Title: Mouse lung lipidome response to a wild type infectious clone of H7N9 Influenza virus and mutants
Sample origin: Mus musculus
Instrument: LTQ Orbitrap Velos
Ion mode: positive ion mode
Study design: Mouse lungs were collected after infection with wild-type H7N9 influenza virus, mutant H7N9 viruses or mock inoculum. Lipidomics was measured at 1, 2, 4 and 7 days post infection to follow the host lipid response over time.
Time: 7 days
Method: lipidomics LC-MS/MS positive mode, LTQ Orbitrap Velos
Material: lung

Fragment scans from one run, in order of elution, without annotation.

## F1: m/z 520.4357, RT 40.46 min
mz_values = [511.934, 504.958, 504.153, 503.429, 502.521, 484.456, 478.289, 475.256, 461.336, 460.237, 458.296, 457.252, 441.311, 439.224, 433.235, 430.119, 423.166, 417.017, 415.923, 404.208, 390.248, 343.230, 282.049, 281.046, 260.227, 253.134, 169.108, 123.097]
intensity_values = [5, 6, 33, 38, 42, 5, 5, 100, 6, 8, 4, 20, 6, 11, 5, 14, 7, 6, 8, 4, 8, 4, 10, 8, 5, 5, 7, 6]

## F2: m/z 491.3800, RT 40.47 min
mz_values = [473.340, 446.342, 445.405, 431.480, 403.087]
intensity_values = [16, 100, 12, 4, 6]

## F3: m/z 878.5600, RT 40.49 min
mz_values = [861.715, 860.624, 851.558, 849.328, 844.730, 843.909, 828.641, 820.699, 819.601, 818.396, 815.699, 792.406, 791.506, 725.356, 694.588, 693.599, 671.523, 608.373, 605.613, 589.076, 579.592, 577.476, 573.601, 564.242, 481.313, 467.475, 453.082, 286.990]
intensity_values = [24, 86, 9, 7, 8, 11, 7, 14, 7, 20, 17, 29, 100, 14, 8, 79, 30, 10, 7, 9, 15, 11, 8, 10, 7, 8, 7, 76]

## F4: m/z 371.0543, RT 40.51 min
mz_values = [355.052, 353.122, 352.362, 329.006, 325.251, 311.111, 295.018, 269.129, 259.248, 241.030, 195.055, 147.034, 128.999]
intensity_values = [64, 24, 4, 100, 5, 11, 11, 3, 35, 11, 23, 12, 12]

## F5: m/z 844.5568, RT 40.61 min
mz_values = [827.662, 826.652, 808.678, 785.622, 784.536, 781.551, 763.605, 757.447, 744.650, 735.045, 704.585, 672.611, 664.618, 659.655, 649.630, 627.573, 626.454, 625.610, 624.665, 600.602, 561.315, 549.691, 486.451, 363.444, 339.316, 337.393, 183.977]
intensity_values = [5, 16, 3, 11, 7, 5, 7, 3, 4, 3, 6, 4, 4, 100, 32, 27, 7, 13, 3, 5, 3, 10, 9, 7, 4, 5, 9]

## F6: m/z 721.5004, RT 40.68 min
mz_values = [721.495, 712.255, 704.531, 703.529, 685.543, 676.633, 663.526, 661.566, 645.467, 634.577, 627.444, 623.534, 597.500, 591.512, 587.490, 578.591, 561.478, 549.616, 533.457, 489.515, 477.539, 461.401, 427.187, 329.167, 311.379, 279.300, 185.090, 184.099]
intensity_values = [100, 10, 15, 36, 16, 11, 9, 19, 11, 7, 6, 16, 9, 13, 8, 19, 16, 18, 7, 7, 8, 10, 7, 6, 8, 6, 6, 30]

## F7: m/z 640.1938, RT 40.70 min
mz_values = [623.541, 622.279, 621.494, 595.027, 583.272, 577.494, 372.990, 371.037, 355.022, 298.932, 296.993, 281.071]
intensity_values = [5, 8, 3, 82, 5, 5, 22, 14, 48, 31, 100, 89]

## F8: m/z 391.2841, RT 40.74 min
mz_values = [373.320, 279.133, 261.040, 166.972, 148.997, 113.071, 71.066]
intensity_values = [7, 100, 26, 20, 93, 34, 14]

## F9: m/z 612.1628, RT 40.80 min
mz_values = [357.067, 355.070, 299.062, 297.083, 285.009, 281.051, 225.043, 223.063, 221.084]
intensity_values = [12, 100, 97, 8, 12, 70, 15, 57, 3]

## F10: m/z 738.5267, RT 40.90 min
mz_values = [721.325, 720.551, 707.687, 703.469, 693.418, 678.449, 675.589, 657.657, 640.120, 629.729, 615.626, 602.594, 597.501, 584.358, 566.453, 553.454, 549.639, 539.664, 500.172, 442.035, 420.277, 399.288, 375.249, 350.974, 311.230, 283.170, 277.052, 183.933]
intensity_values = [48, 100, 12, 11, 72, 24, 56, 55, 19, 11, 32, 15, 35, 33, 55, 15, 20, 17, 12, 12, 11, 11, 28, 10, 15, 11, 11, 24]

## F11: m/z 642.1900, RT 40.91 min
mz_values = [624.707, 623.839, 607.152, 597.236, 596.565, 595.443, 593.122, 582.529, 579.622, 578.870, 479.131, 445.044, 393.334, 374.209, 373.117, 371.929, 371.113, 357.259, 355.122, 301.068, 299.061, 298.046, 297.114, 282.989, 281.990, 280.978, 223.044, 194.978]
intensity_values = [22, 14, 24, 80, 14, 8, 100, 7, 8, 27, 7, 33, 6, 9, 16, 6, 65, 21, 68, 15, 49, 8, 36, 36, 15, 55, 22, 31]

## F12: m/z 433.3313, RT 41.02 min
mz_values = [415.246, 322.925, 320.880, 307.169, 293.110, 289.076, 275.063, 148.960, 141.063, 127.044, 99.081, 85.085]
intensity_values = [3, 10, 12, 18, 15, 85, 100, 41, 47, 38, 12, 22]
